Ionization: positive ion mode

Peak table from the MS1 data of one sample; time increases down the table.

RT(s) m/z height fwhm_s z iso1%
249 614.205 9.1e4 2 2 110
249 714.435 9.0e4 8 - -
249 903.313 8.9e4 1 - -
249 728.037 8.5e4 2 - -
249 613.205 7.6e4 2 3 168
249 914.322 7.3e4 1 2 65
249 745.457 6.9e4 3 - -
249 607.699 6.7e4 2 - -
249 617.711 6.7e4 2 - -
249 287.180 6.6e4 3 - -
249 626.877 6.1e4 5 - -
249 732.844 5.8e4 2 - -
249 729.226 5.6e4 1 - -
249 732.449 5.5e4 2 - -
249 733.423 4.7e4 1 - -
249 987.593 4.5e4 5 - -
249 285.518 4.0e4 3 - -
249 622.358 3.9e4 2 - -
249 415.255 3.5e4 8 - -
249 617.559 9.2e4 2 - -
249 614.560 8.0e4 2 - -
249 744.269 7.9e4 1 - -
249 740.460 7.3e4 2 - -
249 915.557 6.9e4 2 - -
249 615.385 6.9e4 2 - -
249 741.451 6.7e4 2 - -
249 745.654 6.7e4 2 - -
249 926.811 6.6e4 1 - -
249 734.858 6.5e4 1 - -
249 731.656 6.3e4 2 - -
249 740.660 6.2e4 1 - -
249 943.567 5.6e4 7 - -
249 618.358 4.9e4 1 - -
249 692.919 4.8e4 3 - -
249 450.276 4.8e4 9 - -
249 582.855 4.7e4 7 - -
249 535.323 4.3e4 3 - -
249 516.816 4.2e4 4 - -
249 294.517 4.1e4 8 - -
249 329.542 4.0e4 2 - -
249 300.193 3.8e4 7 - -
249 344.217 3.6e4 3 - -
250 744.659 9.7e4 2 - -
250 620.884 9.6e4 2 3 110
250 754.062 9.5e4 2 - -
250 625.211 8.8e4 2 2 94
250 538.329 8.6e4 8 2 51
250 629.217 8.4e4 2 - -
250 634.726 8.2e4 3 - -
250 628.386 7.7e4 2 - -
250 761.880 6.8e4 2 - -
250 925.319 6.7e4 1 - -
250 937.565 6.7e4 1 - -
250 623.359 6.6e4 2 - -
250 752.467 6.3e4 2 - -
250 621.358 5.4e4 2 - -
250 937.815 5.3e4 1 - -
250 755.440 5.2e4 3 - -
250 749.262 5.1e4 1 - -
250 621.561 5.1e4 2 - -
250 619.062 4.8e4 2 - -
250 124.081 4.2e4 8 - -
250 279.845 4.1e4 3 - -
250 441.269 4.1e4 3 - -
250 314.866 3.9e4 7 - -
250 632.714 1.0e5 2 - -
250 634.896 1.0e5 3 - -
250 639.393 9.8e4 2 - -
250 629.052 9.7e4 3 - -
250 630.070 9.0e4 2 3 100
250 754.856 8.5e4 2 - -
250 639.071 8.5e4 2 2 90
250 753.071 7.7e4 2 - -
250 635.074 7.6e4 2 - -
250 947.588 7.2e4 1 - -
250 621.880 7.0e4 2 - -
250 636.217 6.8e4 1 2 112
250 629.711 6.7e4 2 - -
250 754.441 6.7e4 2 - -
250 631.396 6.5e4 2 - -
250 948.824 6.3e4 1 - -
250 936.329 6.0e4 1 - -
250 632.879 5.9e4 2 - -
250 947.336 5.8e4 1 - -
250 155.100 5.3e4 8 - -
250 628.710 4.9e4 2 - -
250 628.863 4.9e4 2 - -
250 221.641 3.6e4 3 - -
250 771.473 9.5e4 2 1 55
250 770.480 9.4e4 2 - -
250 640.220 8.9e4 2 - -
250 645.243 8.8e4 2 - -
250 770.278 8.7e4 2 - -
250 642.079 8.2e4 2 - -
250 642.895 7.8e4 2 3 85
250 633.717 7.5e4 1 - -
250 639.719 7.5e4 2 3 89
250 637.398 6.4e4 3 2 90
250 958.590 6.2e4 1 - -
250 958.339 6.1e4 2 - -
250 549.773 5.9e4 2 - -
250 553.768 5.8e4 2 - -
250 550.334 5.5e4 3 - -
250 763.260 5.4e4 1 - -
250 639.866 4.7e4 1 - -
251 626.384 1.0e5 7 - -
251 656.907 9.8e4 5 2 65
251 780.080 9.8e4 2 - -
251 780.277 9.6e4 2 1 59
251 649.582 9.5e4 1 2 72
251 779.291 7.7e4 2 - -
251 556.776 7.5e4 1 - -
251 758.459 7.2e4 8 - -
251 646.394 7.0e4 1 3 179
251 553.622 6.7e4 2 - -
251 649.402 6.5e4 2 3 113
251 779.877 5.8e4 2 - -
251 647.375 5.7e4 2 - -
251 969.598 5.6e4 2 - -
251 781.068 5.5e4 2 - -
251 781.473 5.4e4 2 - -
251 789.288 5.2e4 2 - -
251 970.587 4.5e4 1 - -
251 397.242 4.4e4 9 - -
251 789.486 4.4e4 7 - -
251 557.321 4.4e4 2 - -
251 970.837 4.1e4 1 - -
251 657.737 1.0e5 2 1 63
251 642.730 8.7e4 2 2 76
251 661.406 8.7e4 2 3 64
251 652.083 8.6e4 2 3 103
251 788.882 8.5e4 2 - -
251 654.727 8.3e4 2 - -
251 657.087 8.2e4 1 - -
251 656.736 8.2e4 2 - -
251 657.568 8.2e4 2 3 68
251 779.084 8.2e4 2 - -
251 651.225 7.0e4 2 - -
251 788.095 6.8e4 2 - -
251 562.351 6.4e4 2 - -
251 563.625 6.1e4 1 - -
251 771.077 5.9e4 2 - -
251 572.785 5.6e4 2 - -
251 788.296 5.5e4 2 - -
251 659.406 5.4e4 3 - -
251 656.584 5.4e4 1 - -
251 651.067 5.3e4 2 - -
251 788.686 5.1e4 2 - -
251 798.088 5.0e4 1 - -
251 568.083 4.9e4 2 - -
251 789.875 4.8e4 1 - -
251 569.205 4.7e4 2 - -
251 790.080 4.5e4 1 - -
251 565.930 4.2e4 2 - -
251 798.886 3.8e4 2 - -
251 568.784 1.0e5 2 - -
251 668.079 9.6e4 3 3 70
251 652.732 8.2e4 3 - -
251 664.092 8.1e4 2 2 61
251 569.352 8.0e4 2 - -
251 666.924 7.7e4 2 3 97
251 664.905 7.4e4 2 3 75
251 568.639 7.3e4 2 - -
251 568.493 7.0e4 2 - -
251 575.077 6.8e4 2 - -
251 806.692 6.7e4 2 - -
251 787.889 6.5e4 2 - -
251 568.932 6.4e4 2 - -
251 797.689 6.2e4 2 - -
251 797.893 6.1e4 2 - -
251 563.916 6.1e4 2 - -
251 671.749 6.0e4 2 - -
251 563.780 5.7e4 2 - -
251 796.901 5.6e4 1 - -
251 658.401 5.5e4 4 3 119
251 569.636 5.1e4 2 - -
251 669.237 4.9e4 2 3 73
251 573.353 4.2e4 3 - -
251 991.607 4.0e4 1 - -
251 570.780 3.5e4 2 - -
251 736.940 3.5e4 2 - -
251 666.388 3.2e4 2 - -
252 675.917 1.0e5 2 3 72
252 674.258 1.0e5 2 3 92
252 674.918 9.1e4 2 2 73
252 667.578 9.1e4 2 3 156
252 672.242 9.0e4 2 - -
252 574.936 8.9e4 2 - -
252 575.786 8.6e4 2 - -
252 664.736 8.0e4 2 3 94
252 675.744 7.9e4 2 3 109
252 578.784 7.7e4 2 - -
252 582.640 7.4e4 2 - -
252 574.786 7.2e4 2 - -
252 678.918 7.1e4 5 - -
252 578.932 7.0e4 2 - -
252 572.640 6.9e4 2 - -
252 683.418 6.5e4 2 - -
252 666.752 6.1e4 2 2 123
252 581.506 5.9e4 2 - -
252 797.489 5.8e4 2 - -
252 665.731 5.8e4 2 - -
252 673.077 5.7e4 2 - -
252 578.638 5.6e4 2 - -
252 679.101 5.6e4 2 - -
252 571.933 5.5e4 2 - -
252 576.484 5.4e4 2 - -
252 806.493 5.3e4 1 - -
252 674.096 5.3e4 2 3 150
252 805.704 5.2e4 2 - -
252 676.737 5.2e4 2 - -
252 585.359 4.9e4 2 - -
252 680.395 4.9e4 2 - -
252 571.784 4.6e4 2 - -
252 797.101 4.5e4 1 - -
252 569.919 4.4e4 2 - -
252 581.644 4.2e4 2 - -
252 676.893 4.1e4 1 - -
252 585.636 3.7e4 2 - -
252 681.765 9.9e4 2 - -
252 681.602 9.8e4 2 2 60
252 581.219 7.7e4 2 - -
252 588.220 7.6e4 2 - -
252 581.791 7.6e4 2 - -
252 591.507 6.8e4 2 - -
252 582.788 6.7e4 2 - -
252 581.364 6.7e4 2 - -
252 678.756 6.4e4 3 - -
252 585.072 6.3e4 2 - -
252 586.801 6.2e4 2 - -
252 585.783 6.2e4 2 - -
252 588.504 5.8e4 2 - -
252 588.934 5.7e4 2 - -
252 593.099 5.7e4 2 - -
252 675.596 5.7e4 2 - -
252 681.929 5.6e4 2 3 170
252 587.094 5.6e4 2 - -
252 590.946 5.4e4 2 - -
252 815.300 5.3e4 2 - -
252 590.796 5.2e4 2 - -
252 580.942 4.7e4 2 - -
252 588.074 4.6e4 3 - -
252 824.109 4.5e4 1 - -
252 580.657 4.3e4 2 - -
252 679.581 4.3e4 2 - -
252 814.307 4.2e4 1 - -
252 576.060 4.2e4 2 - -
252 686.104 3.9e4 1 - -
252 600.100 9.9e4 2 - -
252 594.653 9.5e4 2 - -
252 683.254 9.5e4 2 - -
252 689.106 9.3e4 2 2 97
252 587.651 9.2e4 2 - -
252 587.796 8.3e4 2 - -
252 587.511 8.2e4 2 - -
252 593.655 7.2e4 2 - -
252 688.934 7.0e4 2 3 99
252 594.508 7.0e4 2 - -
252 588.362 7.0e4 2 - -
252 597.655 6.9e4 1 1 58
252 690.104 6.8e4 2 - -
252 698.097 6.6e4 2 - -
252 696.275 6.5e4 2 3 102
252 595.365 6.1e4 3 - -
252 588.640 5.9e4 2 - -
252 588.789 5.8e4 2 1 60
252 687.750 5.8e4 2 - -
252 586.946 5.8e4 2 - -
252 693.428 5.8e4 2 3 76
252 684.248 5.7e4 2 - -
252 686.258 5.6e4 2 1 67
252 698.262 5.6e4 2 - -
252 578.087 5.4e4 3 - -
252 700.932 5.1e4 4 - -
252 587.363 5.1e4 2 - -
252 824.502 5.0e4 2 - -
252 824.300 4.8e4 2 - -
252 601.084 4.6e4 3 - -
252 593.248 4.6e4 1 - -
252 590.651 4.3e4 2 - -
252 690.420 4.1e4 2 3 199
252 595.215 4.0e4 2 - -
252 600.515 3.9e4 2 - -
252 601.346 3.9e4 3 - -
252 603.497 3.7e4 1 - -
252 597.102 3.5e4 2 - -
253 697.096 1.0e5 3 3 73
253 600.803 9.7e4 2 1 48
253 600.231 8.8e4 2 - -
253 593.945 8.5e4 3 1 57
253 594.799 8.4e4 1 - -
253 599.950 7.8e4 2 - -
253 704.434 7.8e4 2 3 83
253 696.437 7.8e4 2 3 66
253 703.616 7.2e4 2 2 58
253 597.798 7.0e4 2 - -
253 705.268 6.9e4 2 - -
253 703.777 6.9e4 2 - -
253 704.268 6.8e4 2 3 126
253 600.653 6.7e4 2 - -
253 606.957 6.6e4 3 - -
253 600.370 5.8e4 3 - -
253 601.500 5.7e4 2 - -
253 696.932 5.6e4 2 3 195
253 601.647 5.5e4 2 - -
253 694.256 5.4e4 2 - -
253 599.801 5.2e4 2 - -
253 693.610 5.0e4 2 - -
253 597.950 4.8e4 2 - -
253 696.113 4.7e4 2 - -
253 596.950 4.5e4 2 - -
253 587.947 4.3e4 2 - -
253 603.648 4.2e4 2 - -
253 599.669 4.2e4 2 - -
253 698.750 4.1e4 2 - -
253 832.909 4.0e4 1 - -
253 595.077 4.0e4 2 - -
253 702.762 3.8e4 1 - -
253 610.501 3.7e4 2 - -
253 608.653 3.7e4 2 - -
253 601.224 3.5e4 2 - -
253 701.599 3.3e4 2 - -
253 840.924 3.1e4 2 - -
253 841.713 3.0e4 2 - -
253 841.915 2.7e4 2 - -
253 612.809 1.0e5 2 1 47
253 606.379 9.0e4 2 - -
253 606.523 8.6e4 2 - -
253 711.779 8.6e4 3 3 73
253 612.961 8.5e4 3 - -
253 607.233 7.6e4 2 - -
253 606.663 7.6e4 2 - -
253 611.958 7.2e4 2 - -
253 606.807 6.8e4 2 - -
253 603.943 6.4e4 2 1 53
253 605.958 6.2e4 2 - -
253 607.796 6.0e4 2 - -
253 711.121 5.7e4 2 2 107
253 615.961 5.3e4 3 - -
253 712.765 5.2e4 2 - -
253 609.956 4.7e4 2 - -
253 607.941 4.6e4 2 - -
253 612.258 4.4e4 2 - -
253 607.502 4.2e4 2 - -
253 712.270 4.1e4 2 3 106
253 708.117 3.7e4 2 - -
253 706.256 3.3e4 1 - -
253 708.760 3.2e4 1 - -
253 615.354 3.1e4 2 - -
253 614.651 2.8e4 2 - -
253 715.770 2.6e4 2 - -
253 611.108 2.5e4 2 - -
253 711.770 8.4e4 3 3 75
253 619.811 7.8e4 2 - -
253 607.087 7.7e4 2 - -
253 719.278 7.4e4 2 2 52
253 613.518 7.3e4 2 - -
253 711.935 6.6e4 3 - -
253 618.820 6.4e4 2 - -
253 612.110 6.1e4 2 - -
253 619.240 6.1e4 2 1 48
253 613.661 5.9e4 2 - -
253 625.530 5.2e4 2 - -
253 607.651 5.1e4 2 - -
253 718.622 4.8e4 2 3 66
253 603.806 4.7e4 2 - -
253 613.109 4.7e4 2 - -
253 605.669 4.6e4 2 - -
253 616.808 4.5e4 1 - -
253 613.235 4.0e4 2 - -
253 614.505 4.0e4 1 - -
253 719.447 4.0e4 2 - -
253 614.229 3.8e4 2 - -
253 619.381 3.8e4 2 - -
253 720.109 3.8e4 2 - -
253 615.507 3.6e4 2 - -
253 718.123 3.3e4 2 3 136
253 617.508 3.1e4 2 - -
253 622.506 2.9e4 1 - -
253 627.361 2.3e4 2 - -
254 618.963 9.6e4 2 1 61
254 619.098 8.0e4 3 - -
254 631.681 7.4e4 2 - -
254 619.668 7.3e4 2 - -
254 625.967 6.5e4 3 - -
254 618.261 6.4e4 2 - -
254 632.243 6.1e4 2 - -
254 625.387 6.1e4 3 - -
254 622.813 5.3e4 2 - -
254 619.523 5.1e4 2 - -
254 624.535 4.6e4 1 - -
254 727.444 4.4e4 1 - -
254 622.950 4.4e4 2 - -
254 725.792 4.3e4 2 - -
254 626.243 4.2e4 2 - -
254 719.939 4.1e4 2 - -
254 625.673 4.1e4 2 - -
254 727.281 4.1e4 2 - -
254 626.807 3.9e4 2 - -
254 726.280 3.9e4 2 3 126
